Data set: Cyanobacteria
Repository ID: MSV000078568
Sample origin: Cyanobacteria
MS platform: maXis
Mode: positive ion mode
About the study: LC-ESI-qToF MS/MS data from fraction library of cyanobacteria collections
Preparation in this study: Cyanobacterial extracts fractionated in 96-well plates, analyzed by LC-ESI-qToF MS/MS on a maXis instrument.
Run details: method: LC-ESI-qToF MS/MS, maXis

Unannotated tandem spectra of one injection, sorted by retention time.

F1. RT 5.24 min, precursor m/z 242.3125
#Mass;height
162.973;100
147.058;74
188.063;63
191.121;60
94.069;55
137.029;55
189.126;55
210.113;52
195.136;49
172.123;48
123.114;47
178.132;45
215.025;45
221.083;45
211.066;43
130.005;41
136.124;41
163.072;41
231.081;41

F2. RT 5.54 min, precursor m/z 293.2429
#Mass;height
277.216;100
119.085;62
291.188;60
160.130;51
267.158;47
137.061;46
137.094;45
175.111;45
203.144;44
133.100;38
147.083;37
249.152;37
107.086;35
163.119;35
121.098;34
147.120;34
193.119;34
196.085;34
155.132;31
257.207;31
270.074;31
165.101;30

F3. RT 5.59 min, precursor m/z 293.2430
#Mass;height
277.216;100
135.115;31
161.129;27
121.104;25
207.138;24
165.125;22
251.198;22
139.112;21
143.084;21
291.196;20
160.133;19
193.152;19
241.196;18
195.138;16
119.087;16
121.063;16
275.196;16
278.219;15
101.063;14
189.109;14
207.176;14
261.041;14

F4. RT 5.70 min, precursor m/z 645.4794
#Mass;height
335.220;100
207.099;36
247.127;28
317.209;27
336.221;20
195.095;16
318.218;13
333.173;13
361.239;11
337.228;10
351.184;8
212.071;8
352.189;7
248.135;6
369.192;6
208.102;6
408.183;5
294.755;5
175.112;5
261.156;5
307.224;4
403.225;4

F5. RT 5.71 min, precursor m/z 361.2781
#Mass;height
359.216;100
265.142;28
174.062;26
284.106;24
308.096;23
109.104;23
195.119;22
321.229;22
274.157;22
285.264;22
296.760;22
317.180;22
324.256;22
121.106;21
249.143;21
270.237;21
280.162;21
343.218;21
196.053;20
209.085;20
250.092;20
251.098;20

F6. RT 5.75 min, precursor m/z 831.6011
#Mass;height
367.223;100
427.246;80
428.249;35
368.229;18
429.250;12
307.206;7
369.227;5
698.576;5
199.153;4
110.870;4
501.119;4
353.329;4
583.286;4
765.773;4
307.094;4
308.204;4
326.924;4
365.205;4
367.146;4
398.861;4
445.219;4
95.052;4

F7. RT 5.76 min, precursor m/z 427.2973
#Mass;height
367.224;100
368.228;20
369.228;4
307.204;2

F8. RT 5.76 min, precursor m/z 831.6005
#Mass;height
367.224;100
427.245;86
428.248;31
368.227;24
429.252;6
369.229;3
308.206;3
307.204;2
427.192;2

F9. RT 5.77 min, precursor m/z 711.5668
#Mass;height
367.224;100
427.245;95
368.226;31
428.249;26
429.251;15
307.220;13
173.137;6
77.923;6
425.745;6
263.127;5
305.179;5
465.311;5
533.091;5
110.098;5
144.096;5
191.139;5
307.146;5
577.294;5
337.254;4
175.156;4
306.188;4
441.226;4

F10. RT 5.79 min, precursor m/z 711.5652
#Mass;height
427.245;100
367.224;92
428.250;26
368.224;25
307.224;13
427.990;5
430.257;5
504.880;5
356.154;4
429.254;4
237.053;4
221.118;4
373.176;4
334.169;4
483.863;4
401.081;4
171.114;4
341.815;4
369.223;4
430.814;4
669.131;4
136.949;4

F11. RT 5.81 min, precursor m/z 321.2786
#Mass;height
319.185;100
303.234;87
319.220;78
283.201;64
207.101;61
119.093;44
135.079;42
199.136;42
225.143;41
297.103;41
133.100;39
139.116;39
276.201;39
301.218;39
319.150;39
149.131;38
299.360;37
177.092;36
219.143;36
265.200;36
107.011;35
179.155;35

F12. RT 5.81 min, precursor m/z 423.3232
#Mass;height
367.221;100
337.202;12
381.086;8
355.175;7
367.280;7
355.228;7
136.098;7
387.295;7
133.879;6
227.177;6
267.213;6
339.311;6
198.020;6
401.149;6
321.250;6
338.205;6
351.215;6
380.150;6
387.247;6
236.154;6
305.965;6
307.217;6
